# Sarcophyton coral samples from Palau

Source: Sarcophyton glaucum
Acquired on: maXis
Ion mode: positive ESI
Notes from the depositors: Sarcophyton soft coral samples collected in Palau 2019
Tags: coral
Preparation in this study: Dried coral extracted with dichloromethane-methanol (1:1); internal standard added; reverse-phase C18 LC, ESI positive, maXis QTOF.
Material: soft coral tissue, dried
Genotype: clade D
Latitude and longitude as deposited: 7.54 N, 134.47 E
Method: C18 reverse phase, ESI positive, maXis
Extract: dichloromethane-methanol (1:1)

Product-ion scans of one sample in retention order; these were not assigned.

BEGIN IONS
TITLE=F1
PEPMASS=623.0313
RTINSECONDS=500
331.9432 9
393.9619 16
413.9710 9
415.9652 10
455.9815 12
475.9890 15
477.9837 30
540.0046 73
558.0146 24
623.0317 100
END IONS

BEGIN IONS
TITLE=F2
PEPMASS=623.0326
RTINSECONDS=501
393.9632 21
413.9698 14
415.9653 11
455.9833 17
475.9902 20
477.9842 33
540.0043 83
541.0053 10
558.0165 31
623.0314 100
END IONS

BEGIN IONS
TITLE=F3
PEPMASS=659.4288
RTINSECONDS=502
339.1833 15
341.1970 11
343.1808 13
355.1780 20
357.1942 13
371.1742 27
373.1887 9
656.4068 14
657.4142 34
659.4290 100
END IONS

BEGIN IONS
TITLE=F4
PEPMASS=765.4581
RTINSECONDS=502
184.0519 100
185.0551 4
428.3665 3
491.2587 4
515.2600 4
765.4587 21
END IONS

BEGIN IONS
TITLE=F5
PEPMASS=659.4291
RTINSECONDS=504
339.1815 29
341.1974 27
343.1793 22
355.1780 35
357.1952 28
371.1736 39
373.1893 25
656.4041 26
657.4136 100
659.4266 66
END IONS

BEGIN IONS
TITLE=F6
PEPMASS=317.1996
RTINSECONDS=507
105.0396 94
119.0572 95
131.0583 69
133.0744 77
145.0753 86
147.0921 56
157.0778 100
159.0934 62
161.0750 58
175.0908 53
END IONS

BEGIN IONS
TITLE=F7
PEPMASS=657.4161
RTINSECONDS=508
337.1667 26
338.1747 49
339.1825 69
341.1976 53
355.1796 73
371.1753 26
654.5672 100
655.3994 78
655.5698 52
657.4247 63
END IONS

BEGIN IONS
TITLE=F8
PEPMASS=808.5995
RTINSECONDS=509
184.0520 100
185.0544 8
428.3676 27
429.3734 7
776.5693 9
790.5855 22
791.5906 12
794.6090 4
806.5817 5
808.5984 32
END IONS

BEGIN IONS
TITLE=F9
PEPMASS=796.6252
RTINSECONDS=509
104.0761 31
132.0747 17
178.0862 3
184.0522 100
185.0563 6
796.6249 6
END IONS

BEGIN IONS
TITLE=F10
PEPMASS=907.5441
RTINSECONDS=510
104.0759 8
132.0747 5
588.2306 3
651.3056 4
659.3613 8
660.3655 3
767.4692 4
768.4771 3
905.5828 3
907.5466 100
END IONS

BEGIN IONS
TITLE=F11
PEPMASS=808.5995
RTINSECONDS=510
184.0519 100
185.0554 8
428.3675 34
429.3696 7
776.5715 9
777.5765 6
790.5876 27
791.5909 16
806.5765 6
808.5985 41
END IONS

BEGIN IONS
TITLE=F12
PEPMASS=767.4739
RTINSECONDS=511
184.0520 79
185.0555 4
333.2315 2
491.2585 16
492.2601 5
517.2734 13
518.2787 5
767.4736 100
END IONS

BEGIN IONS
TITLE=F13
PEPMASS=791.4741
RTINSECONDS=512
104.0760 3
184.0522 19
243.0669 2
515.2590 14
516.2621 5
517.2746 14
518.2790 5
731.4976 2
788.6026 2
791.4741 100
END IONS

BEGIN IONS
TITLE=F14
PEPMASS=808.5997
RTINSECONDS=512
184.0521 100
185.0545 6
428.3673 26
429.3696 7
776.5713 8
790.5861 23
791.5919 16
794.6066 7
806.5848 6
808.5982 36
END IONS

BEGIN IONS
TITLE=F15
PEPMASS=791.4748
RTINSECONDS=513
146.9566 4
184.0521 49
515.2583 19
516.2629 6
517.2742 19
518.2776 4
731.5023 5
788.6045 6
789.6110 4
791.4752 100
END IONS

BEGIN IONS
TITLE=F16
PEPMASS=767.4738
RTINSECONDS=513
184.0522 100
185.0556 6
491.2613 3
517.2744 3
767.4742 22
END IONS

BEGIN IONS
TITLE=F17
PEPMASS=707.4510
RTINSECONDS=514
184.0518 100
355.1826 19
371.1762 17
371.2123 55
675.4271 15
689.4390 26
704.5843 22
705.4351 50
705.5881 14
707.4483 65
END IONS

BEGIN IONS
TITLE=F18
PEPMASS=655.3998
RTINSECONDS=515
323.1853 23
338.1759 18
339.1824 38
354.1666 18
355.1767 51
356.2109 62
357.2091 18
371.1717 48
653.3858 16
655.4017 100
END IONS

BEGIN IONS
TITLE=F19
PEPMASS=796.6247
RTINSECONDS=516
104.0765 32
132.0752 12
178.0849 4
184.0520 100
185.0552 6
796.6218 6
END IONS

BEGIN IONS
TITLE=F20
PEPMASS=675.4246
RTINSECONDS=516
175.0877 14
232.1260 19
340.1888 17
355.1782 100
356.1816 22
371.1744 15
449.2606 24
547.5239 14
673.4441 15
675.4279 23
END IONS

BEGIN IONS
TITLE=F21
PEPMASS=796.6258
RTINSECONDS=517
104.0764 31
132.0750 14
178.0863 3
184.0520 100
185.0547 5
796.6262 6
END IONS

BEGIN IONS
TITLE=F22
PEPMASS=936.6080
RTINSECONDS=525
184.0542 2
283.0053 2
337.1682 3
566.5560 3
623.4030 2
681.5801 2
767.4691 2
793.4874 2
794.4849 3
936.6091 100
END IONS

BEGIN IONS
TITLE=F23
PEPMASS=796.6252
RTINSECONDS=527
104.0764 16
132.0747 7
184.0520 100
185.0558 7
793.4911 7
794.4965 4
796.6243 7
END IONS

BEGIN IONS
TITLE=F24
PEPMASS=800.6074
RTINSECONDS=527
104.0763 18
132.0753 8
178.0854 2
184.0520 35
185.0548 4
472.3569 1
797.6289 3
798.5396 1
798.6341 1
800.6072 100
END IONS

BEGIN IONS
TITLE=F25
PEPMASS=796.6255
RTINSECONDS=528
104.0766 12
132.0753 6
184.0520 100
185.0556 6
793.4911 3
796.6248 7
END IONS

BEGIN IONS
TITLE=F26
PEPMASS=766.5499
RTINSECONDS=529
184.0518 100
185.0554 4
265.2372 4
339.2799 8
625.5186 35
626.5223 20
627.5252 4
END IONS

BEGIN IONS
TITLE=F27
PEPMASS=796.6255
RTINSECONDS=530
104.0767 9
132.0754 3
184.0519 100
185.0554 6
796.6240 7
END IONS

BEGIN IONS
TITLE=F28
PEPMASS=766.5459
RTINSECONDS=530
184.0520 100
185.0568 6
265.2384 5
339.2795 9
625.5195 46
626.5230 24
627.5265 6
END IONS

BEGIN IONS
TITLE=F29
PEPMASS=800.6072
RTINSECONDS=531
104.0766 20
132.0746 8
184.0520 65
185.0552 8
797.6264 5
798.5375 2
798.6315 3
800.6073 100
END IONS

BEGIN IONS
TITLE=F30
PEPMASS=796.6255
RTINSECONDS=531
104.0763 7
132.0752 3
184.0520 100
185.0556 6
796.6255 7
END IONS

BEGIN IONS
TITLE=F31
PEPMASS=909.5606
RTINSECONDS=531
104.0768 4
184.0502 1
207.9796 1
653.3134 3
659.3616 7
660.3680 2
747.5091 1
892.6295 1
893.6294 1
909.5607 100
END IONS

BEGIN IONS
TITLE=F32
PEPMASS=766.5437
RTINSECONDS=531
184.0518 100
185.0561 5
265.2383 5
339.2795 12
625.5186 57
626.5220 29
627.5283 6
END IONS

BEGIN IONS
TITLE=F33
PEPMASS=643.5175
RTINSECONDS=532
262.2379 66
263.2412 13
280.2496 26
500.4800 95
501.4813 35
502.4905 15
518.4897 100
519.4933 41
520.5025 12
641.4180 23
END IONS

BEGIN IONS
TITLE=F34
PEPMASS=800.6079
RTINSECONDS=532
104.0764 22
132.0750 8
184.0518 94
185.0552 11
797.6284 7
798.6298 3
800.6077 100
END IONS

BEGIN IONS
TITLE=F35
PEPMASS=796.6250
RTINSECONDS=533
104.0765 6
184.0521 100
185.0552 7
796.6250 7
END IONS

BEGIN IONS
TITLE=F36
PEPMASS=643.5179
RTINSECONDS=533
262.2384 67
263.2421 16
280.2504 24
339.1826 11
500.4792 98
501.4832 40
518.4905 100
519.4944 39
520.4990 11
641.4172 11
END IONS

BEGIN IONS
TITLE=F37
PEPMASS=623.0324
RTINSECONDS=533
338.1749 15
339.1820 17
393.9627 15
413.9693 10
455.9816 16
475.9889 16
477.9837 33
540.0037 78
558.0156 23
623.0314 100
END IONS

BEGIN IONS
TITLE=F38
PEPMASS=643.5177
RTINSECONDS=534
262.2381 65
263.2422 13
280.2497 23
500.4796 94
501.4826 38
502.4882 7
518.4904 100
519.4941 36
520.4982 7
641.4200 5
END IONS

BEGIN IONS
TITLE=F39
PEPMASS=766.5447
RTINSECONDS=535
184.0521 100
185.0552 6
265.2373 5
321.3047 3
339.2795 11
493.2734 10
517.2759 12
625.5195 54
626.5217 28
627.5275 5
END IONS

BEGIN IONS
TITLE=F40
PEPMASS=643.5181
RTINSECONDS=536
262.2380 69
263.2416 14
280.2499 26
281.2531 5
500.4793 99
501.4828 39
502.4868 8
518.4902 100
519.4935 37
520.4977 7
END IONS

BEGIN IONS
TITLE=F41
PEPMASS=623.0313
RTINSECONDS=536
331.9428 11
393.9633 19
413.9698 11
415.9657 10
455.9830 13
475.9896 15
477.9857 29
540.0037 75
558.0165 22
623.0320 100
END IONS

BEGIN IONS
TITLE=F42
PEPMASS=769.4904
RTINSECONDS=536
184.0520 100
185.0552 5
265.2381 4
339.2794 7
625.5186 32
626.5212 15
627.5263 4
769.4896 16
END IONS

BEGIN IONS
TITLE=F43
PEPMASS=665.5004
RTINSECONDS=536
129.9753 19
147.9885 78
329.1028 36
357.0976 28
389.1261 28
540.4731 85
541.4769 32
558.4835 90
559.4878 33
665.4999 100
END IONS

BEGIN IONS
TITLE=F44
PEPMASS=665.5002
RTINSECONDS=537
129.9751 19
147.9883 89
165.0681 10
333.1949 12
538.5165 15
540.4721 84
541.4777 36
558.4845 91
559.4875 43
665.5008 100
END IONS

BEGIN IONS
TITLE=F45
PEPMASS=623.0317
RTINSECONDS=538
262.2377 9
338.1740 10
393.9648 15
455.9820 15
475.9894 17
477.9845 31
540.0034 78
541.0045 10
558.0135 24
623.0312 100
END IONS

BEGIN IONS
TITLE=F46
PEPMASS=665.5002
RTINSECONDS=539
129.9761 18
147.9886 100
333.1953 9
538.5170 14
540.4728 85
541.4753 37
558.4841 88
559.4874 35
560.4883 6
665.4997 93
END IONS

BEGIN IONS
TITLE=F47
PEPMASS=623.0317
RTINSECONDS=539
207.1546 11
338.1745 11
393.9631 20
413.9723 11
455.9815 16
475.9899 19
477.9860 31
540.0049 85
558.0146 31
623.0320 100
END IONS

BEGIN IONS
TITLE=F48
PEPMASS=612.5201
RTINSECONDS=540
84.9951 19
144.0768 4
177.1427 5
195.1539 7
239.2200 5
257.2327 4
297.1932 22
298.1973 6
610.5054 9
612.5200 100
END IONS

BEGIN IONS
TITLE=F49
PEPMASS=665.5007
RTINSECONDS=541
129.9757 17
147.9885 97
538.5161 14
539.5174 7
540.4721 95
541.4752 39
542.4805 9
558.4841 100
559.4860 39
665.5008 97
END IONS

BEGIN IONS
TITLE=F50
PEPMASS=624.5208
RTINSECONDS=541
477.9852 5
540.0040 12
558.0143 4
622.0286 100
624.5194 14
END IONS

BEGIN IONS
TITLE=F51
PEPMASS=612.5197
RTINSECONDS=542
84.9948 20
177.1416 6
195.1538 7
239.2212 4
297.1935 26
298.1959 4
355.1791 10
357.1929 4
610.5044 4
612.5184 100
END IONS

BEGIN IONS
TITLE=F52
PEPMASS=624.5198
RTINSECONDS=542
477.9854 4
540.0038 12
558.0146 4
622.0287 100
624.5202 15
END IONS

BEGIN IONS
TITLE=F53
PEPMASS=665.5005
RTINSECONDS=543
129.9751 19
147.9882 100
538.5183 20
539.5239 7
540.4728 92
541.4755 41
558.4840 93
559.4856 40
560.4914 8
665.5000 98
END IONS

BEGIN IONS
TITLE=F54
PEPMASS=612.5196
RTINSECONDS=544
84.9948 19
144.0764 4
177.1419 6
195.1542 8
239.2191 4
257.2329 3
297.1930 23
298.1973 5
355.1777 6
612.5193 100
END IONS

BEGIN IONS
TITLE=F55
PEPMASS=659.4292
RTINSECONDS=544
325.1310 12
326.1333 10
355.1783 100
356.1823 25
357.1906 3
657.4419 5
659.4340 9
END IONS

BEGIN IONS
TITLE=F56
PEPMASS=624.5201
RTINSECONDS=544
477.9842 5
540.0037 12
558.0149 4
622.0286 100
624.5190 18
END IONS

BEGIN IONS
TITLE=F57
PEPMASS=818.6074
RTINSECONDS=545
104.0760 15
146.9568 20
184.0521 81
635.5391 21
759.5334 71
760.5355 39
798.5946 27
799.5919 15
816.6016 100
818.6084 64
END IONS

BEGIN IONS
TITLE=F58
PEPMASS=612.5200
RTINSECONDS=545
84.9950 20
144.0765 4
177.1420 7
195.1547 7
239.2205 4
257.2336 3
297.1932 25
298.1965 5
609.4143 4
612.5197 100
END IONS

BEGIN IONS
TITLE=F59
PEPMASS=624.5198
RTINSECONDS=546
477.9846 5
540.0036 12
558.0148 4
622.0283 100
624.5191 17
END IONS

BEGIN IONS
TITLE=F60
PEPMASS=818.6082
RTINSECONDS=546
104.0760 19
146.9565 22
184.0522 78
635.5369 22
759.5309 71
760.5346 49
798.5965 29
799.5928 17
816.6008 100
818.6071 69
END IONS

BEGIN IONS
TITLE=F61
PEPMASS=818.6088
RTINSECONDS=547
104.0760 24
146.9564 30
184.0520 84
635.5364 22
759.5349 81
760.5369 37
798.5909 27
799.5965 16
816.6027 100
818.6073 73
END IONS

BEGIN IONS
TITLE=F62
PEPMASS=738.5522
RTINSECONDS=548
184.0517 100
243.1941 16
260.2217 44
280.2500 28
361.2655 20
376.3106 15
394.3244 11
522.4644 12
540.4758 13
558.4847 18
END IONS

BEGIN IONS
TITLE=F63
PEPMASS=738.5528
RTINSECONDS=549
184.0519 100
243.1940 13
260.2220 34
278.2339 8
280.2499 23
361.2645 17
376.3106 9
428.3680 7
540.4761 10
558.4839 12
END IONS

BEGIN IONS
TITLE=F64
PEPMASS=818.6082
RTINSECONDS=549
104.0769 24
146.9570 27
184.0523 82
635.5386 22
759.5347 75
760.5361 48
798.5925 22
799.5900 16
816.6022 100
818.6091 66
END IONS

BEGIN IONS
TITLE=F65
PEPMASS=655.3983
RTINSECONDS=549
311.1492 27
323.1877 8
325.1301 100
326.1325 22
339.1468 19
341.1993 6
355.1789 31
356.1824 6
371.1751 12
653.4310 19
END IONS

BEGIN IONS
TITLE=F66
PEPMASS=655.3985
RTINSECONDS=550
188.0230 6
311.1499 29
312.1533 6
323.1879 5
325.1295 100
326.1325 21
339.1470 17
355.1776 21
371.1741 8
653.4350 16
END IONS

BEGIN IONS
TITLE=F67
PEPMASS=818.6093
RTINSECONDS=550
104.0771 23
146.9564 21
184.0520 100
613.5560 15
635.5377 27
759.5338 86
760.5385 45
798.5907 26
816.6014 97
818.6068 75
END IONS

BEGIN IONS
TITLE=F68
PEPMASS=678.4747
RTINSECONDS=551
121.0736 24
123.0527 25
161.0721 26
175.0904 90
189.1059 35
285.2086 100
286.2112 42
675.4197 43
675.4759 49
676.4493 29
END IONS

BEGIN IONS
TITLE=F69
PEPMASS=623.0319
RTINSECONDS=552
338.1745 10
393.9638 18
413.9702 10
415.9673 10
455.9826 13
475.9886 17
477.9853 29
540.0030 83
558.0139 28
623.0319 100
END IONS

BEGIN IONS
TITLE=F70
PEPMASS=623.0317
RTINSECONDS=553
338.1748 21
339.1821 14
393.9632 20
413.9696 14
455.9824 17
475.9899 19
477.9846 33
540.0039 83
558.0157 25
623.0313 100
END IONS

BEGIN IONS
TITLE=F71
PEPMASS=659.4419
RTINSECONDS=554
325.1296 30
326.1335 28
355.1784 27
357.1927 10
641.4397 100
642.4433 39
656.5486 22
657.4622 19
657.5484 12
659.4486 58
END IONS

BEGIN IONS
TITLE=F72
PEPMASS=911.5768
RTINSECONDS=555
104.0766 3
132.0751 1
184.0525 1
313.2618 1
655.3331 2
659.3622 8
660.3623 2
749.5179 1
750.5200 1
911.5762 100
END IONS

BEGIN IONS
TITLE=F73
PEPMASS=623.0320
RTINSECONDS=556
393.9632 17
413.9706 12
415.9677 11
455.9820 19
475.9900 19
477.9852 35
540.0042 92
558.0147 30
621.4107 15
623.0320 100
END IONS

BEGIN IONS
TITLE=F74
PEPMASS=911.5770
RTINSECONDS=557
104.0760 5
132.0752 2
184.0517 3
639.2850 2
655.3295 3
659.3620 7
660.3723 2
749.5199 2
885.5558 2
911.5768 100
END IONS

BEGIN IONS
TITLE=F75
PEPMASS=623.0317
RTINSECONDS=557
393.9622 19
413.9716 12
455.9827 14
475.9898 18
477.9849 32
540.0040 86
541.0070 12
558.0142 28
621.4135 20
623.0328 100
END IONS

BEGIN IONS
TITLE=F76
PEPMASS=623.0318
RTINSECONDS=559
393.9617 19
413.9693 11
415.9642 13
455.9814 14
475.9883 17
477.9856 32
540.0035 83
541.0063 11
558.0153 29
623.0322 100
END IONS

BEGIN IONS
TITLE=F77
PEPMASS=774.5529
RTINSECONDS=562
184.0523 28
185.0554 2
346.2612 2
612.4989 2
771.5044 1
771.5630 1
772.6217 2
774.5526 100
END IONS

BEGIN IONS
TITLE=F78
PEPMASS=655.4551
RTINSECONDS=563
186.0437 3
283.1154 3
339.1810 2
399.2060 13
400.2114 3
514.4958 3
532.5048 2
595.4317 4
653.4368 3
655.4552 100
END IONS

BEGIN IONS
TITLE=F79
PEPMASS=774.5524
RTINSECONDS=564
184.0519 100
185.0552 7
772.6215 7
774.5510 42
END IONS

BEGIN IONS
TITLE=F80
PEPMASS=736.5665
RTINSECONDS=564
182.0362 23
184.0517 45
203.1605 14
307.2861 10
361.2643 100
362.2678 27
376.2892 24
432.3178 14
613.5582 8
734.5376 15
END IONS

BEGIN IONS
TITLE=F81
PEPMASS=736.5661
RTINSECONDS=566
182.0362 36
184.0518 42
203.1595 14
361.2652 100
362.2675 29
376.2903 27
432.3170 15
482.3258 15
610.5151 11
734.5399 42
END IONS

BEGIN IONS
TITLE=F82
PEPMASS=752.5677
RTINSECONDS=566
184.0524 100
257.2096 19
280.2499 28
361.2631 59
362.2675 20
392.2857 26
611.5378 30
613.5556 69
614.5645 18
749.5142 23
END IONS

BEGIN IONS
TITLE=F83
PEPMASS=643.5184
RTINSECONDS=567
262.2380 61
263.2399 13
280.2488 26
323.1876 13
500.4793 94
501.4832 40
502.4915 13
518.4910 100
519.4927 36
520.5027 17
END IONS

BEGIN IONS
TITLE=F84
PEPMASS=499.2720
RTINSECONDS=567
96.0265 3
109.0734 3
197.0560 4
349.2258 3
361.2594 4
491.8235 6
497.2710 8
497.3205 3
497.3947 100
499.2713 87
END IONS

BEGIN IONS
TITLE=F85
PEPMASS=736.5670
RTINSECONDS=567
182.0364 35
184.0524 42
203.1598 11
269.2105 7
307.2874 11
361.2646 100
362.2692 21
376.2917 20
432.3198 11
734.5410 16
END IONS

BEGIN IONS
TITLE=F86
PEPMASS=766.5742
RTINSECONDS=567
146.9567 16
184.0522 100
185.0561 9
321.3040 14
361.2647 10
625.5170 12
707.4985 29
708.5050 13
764.5570 8
766.5764 16
END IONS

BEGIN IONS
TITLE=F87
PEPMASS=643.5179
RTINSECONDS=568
262.2381 65
263.2408 12
280.2501 28
500.4791 96
501.4824 39
502.4922 16
518.4907 100
519.4937 33
520.5017 16
641.4310 11
END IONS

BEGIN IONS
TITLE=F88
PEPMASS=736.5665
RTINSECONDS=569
182.0365 28
184.0526 36
203.1605 13
307.2867 11
361.2639 100
362.2671 24
376.2892 25
432.3207 15
611.5395 9
734.5320 11
END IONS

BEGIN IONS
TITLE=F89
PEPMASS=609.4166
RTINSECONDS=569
177.0666 5
338.1747 37
339.1810 25
353.1604 5
355.1777 56
356.1836 9
371.1757 30
372.1793 8
607.4209 12
609.4126 100
END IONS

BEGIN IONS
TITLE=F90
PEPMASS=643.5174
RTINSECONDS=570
262.2387 66
263.2395 14
264.2526 13
280.2508 30
500.4782 100
501.4828 36
502.4925 17
518.4903 100
519.4922 39
520.5026 16
END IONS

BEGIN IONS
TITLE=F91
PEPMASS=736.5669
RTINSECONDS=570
133.0746 8
182.0364 31
184.0531 31
203.1588 10
269.2124 7
307.2871 8
361.2658 100
362.2675 29
376.2878 18
432.3212 12
END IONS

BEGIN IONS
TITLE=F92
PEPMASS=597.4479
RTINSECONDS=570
297.1733 2
339.1823 12
340.1883 4
341.1983 38
342.2019 10
343.2135 10
344.2141 2
594.4217 8
595.4316 52
597.4476 100
END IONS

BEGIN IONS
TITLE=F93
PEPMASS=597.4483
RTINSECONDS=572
338.1754 3
339.1862 13
340.1864 3
341.2000 53
342.2018 9
343.2159 8
594.4220 19
595.4319 92
597.4478 100
END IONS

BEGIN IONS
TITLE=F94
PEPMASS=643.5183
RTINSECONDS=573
262.2378 60
280.2506 31
500.4796 93
501.4824 32
502.4926 17
518.4904 100
519.4949 37
520.5029 20
641.4258 14
641.4633 13
END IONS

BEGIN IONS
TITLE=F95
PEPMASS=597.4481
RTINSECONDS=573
159.0944 2
338.1761 4
339.1837 11
340.1872 2
341.1992 22
342.2007 5
343.2122 4
594.4222 12
595.4315 48
597.4478 100
END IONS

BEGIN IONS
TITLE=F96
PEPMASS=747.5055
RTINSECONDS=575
184.0521 100
185.0555 6
491.2575 6
497.3051 13
498.3090 3
744.5942 5
745.5917 3
747.5047 64
END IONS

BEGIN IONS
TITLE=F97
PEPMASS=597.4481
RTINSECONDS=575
281.1777 2
338.1715 3
339.1821 7
340.1856 2
341.1991 21
342.1993 6
343.2164 5
594.4232 6
595.4310 27
597.4476 100
END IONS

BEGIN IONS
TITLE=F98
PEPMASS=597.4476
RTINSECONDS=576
163.0507 3
338.1773 3
339.1823 9
340.1918 3
341.1996 24
342.2014 7
343.2155 7
594.4203 17
595.4313 43
597.4482 100
END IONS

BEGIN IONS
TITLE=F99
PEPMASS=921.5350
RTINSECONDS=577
305.9692 13
625.2209 100
626.2256 45
627.2219 32
628.2218 12
643.2317 45
644.2329 16
645.2290 18
903.5257 10
921.5388 15
END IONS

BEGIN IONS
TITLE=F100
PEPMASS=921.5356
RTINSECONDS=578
305.9686 11
625.2210 100
626.2239 39
627.2187 34
642.2222 11
643.2314 41
644.2328 16
645.2278 17
903.5226 10
921.5390 13
END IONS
